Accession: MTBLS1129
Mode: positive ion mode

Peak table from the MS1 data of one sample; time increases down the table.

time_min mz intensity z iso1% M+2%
11.13 260.922 4.7e3 - - -
11.13 220.023 2.6e3 - - -
11.13 266.882 2.5e3 - - -
11.13 288.920 2.3e3 - - -
11.13 108.960 2.0e3 - - -
11.14 275.888 2.4e3 - - -
11.15 248.897 4.9e3 - - -
11.15 260.925 4.8e3 - - -
11.16 216.086 2.8e3 - - -
11.16 261.895 4.0e3 - - -
11.17 321.898 2.8e3 - - -
11.17 291.927 2.1e3 - - -
11.18 231.907 3.5e3 - - -
11.18 187.057 2.5e3 - - -
11.21 266.882 2.4e3 - - -
11.22 145.002 2.5e3 - - -
11.22 239.966 2.2e3 - - -
11.22 237.074 3.3e3 - - -
11.22 266.878 2.4e3 - - -
11.23 220.026 3.5e3 - - -
11.23 216.086 3.1e3 - - -
11.23 229.139 2.5e3 - - -
11.24 255.006 2.6e3 - - -
11.24 229.142 2.4e3 - - -
11.24 248.900 4.4e3 - - -
11.24 241.979 2.6e3 - - -
11.25 258.887 5.0e3 - - -
11.25 279.910 3.6e3 - - -
11.25 276.899 5.0e3 - - -
11.25 257.975 3.4e3 - - -
11.25 309.936 2.2e3 - - -
11.27 259.892 4.5e3 - - -
11.27 176.553 3.2e3 - - -
11.27 219.896 5.5e3 - - -
11.27 257.979 3.5e3 - - -
11.27 347.817 2.6e3 - - -
11.29 218.974 5.1e3 - - -
11.29 144.999 2.7e3 - - -
11.29 278.935 2.4e3 - - -
11.30 276.895 4.6e3 - - -
11.30 247.894 4.0e3 - - -
11.30 220.023 3.1e3 - - -
11.30 275.892 2.2e3 - - -
11.30 274.961 2.4e3 - - -
11.31 248.900 4.0e3 - - -
11.31 261.898 3.8e3 - - -
11.31 202.015 2.2e3 - - -
11.32 219.156 2.0e3 - - -
11.32 290.945 4.7e3 - - -
11.32 237.074 3.7e3 - - -
11.32 231.904 3.7e3 - - -
11.33 241.979 2.7e3 - - -
11.33 278.932 2.4e3 - - -
11.33 215.924 2.0e3 - - -
11.34 309.939 2.2e3 - - -
11.35 279.092 5.3e3 - - -
11.35 247.891 4.6e3 - - -
11.35 274.965 2.3e3 - - -
11.36 257.975 4.2e3 - - -
11.36 237.071 3.5e3 - - -
11.36 185.560 2.6e3 - - -
11.37 260.922 3.9e3 - - -
11.37 111.968 6.2e3 - - -
11.38 232.930 4.5e3 - - -
11.39 288.920 2.1e3 - - -
11.39 147.992 2.0e3 - - -
11.40 309.935 2.3e3 - - -
11.40 258.887 3.0e3 - - -
11.40 198.938 2.7e3 - - -
11.40 202.015 2.3e3 - - -
11.40 278.932 2.1e3 - - -
11.41 301.074 2.2e3 - - -
11.41 219.899 4.8e3 - - -
11.41 260.925 3.9e3 - - -
11.41 259.895 3.1e3 - - -
11.42 126.955 3.9e3 - - -
11.42 167.547 2.7e3 - - -
11.42 248.897 3.4e3 - - -
11.43 261.898 3.7e3 - - -
11.44 156.040 5.8e3 - - -
11.44 219.896 4.9e3 - - -
11.44 241.979 2.9e3 - - -
11.45 218.974 4.6e3 - - -
11.45 272.933 4.1e3 - - -
11.45 259.892 2.6e3 - - -
11.46 134.117 4.8e3 - - -
11.47 219.899 4.8e3 - - -
11.47 229.139 2.5e3 - - -
11.48 260.925 3.8e3 - - -
11.48 147.989 2.0e3 - - -
11.48 219.153 2.1e3 - - -
11.49 176.556 3.7e3 - - -
11.49 258.883 2.6e3 - - -
11.49 256.954 2.2e3 - - -
11.49 291.927 2.1e3 - - -
11.50 220.872 1.1e4 - - -
11.50 280.093 5.6e3 - - -
11.50 216.950 4.0e3 - - -
11.50 192.940 3.9e3 - - -
11.50 129.069 2.6e3 - - -
11.51 218.974 4.7e3 - - -
11.51 176.552 3.5e3 - - -
11.51 169.045 2.7e3 - - -
11.51 306.930 2.6e3 - - -
11.51 323.876 2.1e3 - - -
11.51 278.935 2.0e3 - - -
11.52 309.938 2.1e3 - - -
11.52 239.966 3.1e3 - - -
11.53 248.900 3.2e3 - - -
11.53 255.010 3.0e3 - - -
11.54 167.549 3.2e3 - - -
11.54 272.936 3.8e3 - - -
11.55 220.023 4.3e3 - - -
11.56 216.086 3.2e3 - - -
11.56 234.943 2.2e3 - - -
11.56 318.895 2.0e3 - - -
11.56 219.156 2.3e3 - - -
11.57 237.074 4.5e3 - - -
11.57 114.966 4.0e3 - - -
11.57 176.553 3.8e3 - - -
11.58 220.169 4.1e3 - - -
11.59 274.961 2.8e3 - - -
11.59 339.066 2.2e3 - - -
11.61 255.010 2.9e3 - - -
11.62 276.899 2.5e3 - - -
11.63 279.092 5.6e3 1 21 -
11.64 216.089 3.0e3 - - -
11.64 247.891 3.4e3 - - -
11.65 241.979 3.4e3 - - -
11.66 274.965 2.7e3 - - -
11.66 126.988 3.6e3 - - -
11.67 219.153 2.1e3 - - -
11.68 229.142 2.4e3 - - -
11.68 272.933 4.2e3 - - -
11.68 200.998 4.0e3 - - -
11.69 156.963 3.0e3 - - -
11.70 278.932 2.2e3 - - -
11.70 260.922 2.9e3 - - -
11.71 274.961 3.0e3 - - -
11.72 146.978 2.8e3 - - -
11.72 309.939 2.1e3 - - -
11.72 279.096 5.0e3 - - -
11.72 216.086 3.5e3 - - -
11.73 307.907 3.9e3 - - -
11.73 272.936 3.6e3 - - -
11.73 260.925 3.1e3 - - -
11.73 156.967 2.4e3 - - -
11.73 219.156 2.1e3 - - -
11.75 261.898 3.7e3 - - -
11.75 248.900 3.0e3 - - -
11.75 147.991 2.5e3 - - -
11.76 279.907 3.9e3 - - -
11.76 357.077 3.3e3 - - -
11.76 237.074 4.7e3 - - -
11.76 145.000 3.5e3 - - -
11.76 247.891 3.1e3 - - -
11.76 229.139 2.4e3 - - -
11.77 279.092 5.3e3 - - -
11.77 169.046 2.6e3 - - -
11.77 309.936 2.3e3 - - -
11.77 146.974 2.8e3 - - -
11.78 249.918 2.4e3 - - -
11.79 309.942 2.3e3 - - -
11.81 176.553 4.2e3 - - -
11.82 307.905 3.2e3 - - -
11.82 176.972 3.0e3 - - -
11.82 266.878 2.4e3 - - -
11.83 241.979 3.7e3 - - -
11.83 216.086 3.7e3 - - -
11.84 220.166 4.5e3 1 14 -
11.84 145.002 4.1e3 - - -
11.84 229.142 2.3e3 - - -
11.86 247.894 3.3e3 - - -
11.86 272.933 4.3e3 - - -
11.87 274.961 3.1e3 - - -
11.88 274.965 3.1e3 - - -
11.88 307.910 2.8e3 - - -
11.89 279.089 5.1e3 - - -
11.89 261.898 3.0e3 - - -
11.91 171.989 3.5e3 - - -
11.91 176.968 3.1e3 - - -
11.92 247.891 3.0e3 - - -
11.92 282.907 2.1e3 - - -
11.93 279.907 3.7e3 - - -
11.93 241.976 3.5e3 - - -
11.94 301.074 2.4e3 - - -
11.94 219.896 3.1e3 - - -
11.94 308.956 2.1e3 - - -
11.95 220.023 5.6e3 - - -
11.95 239.966 3.1e3 - - -
11.95 248.900 2.5e3 - - -
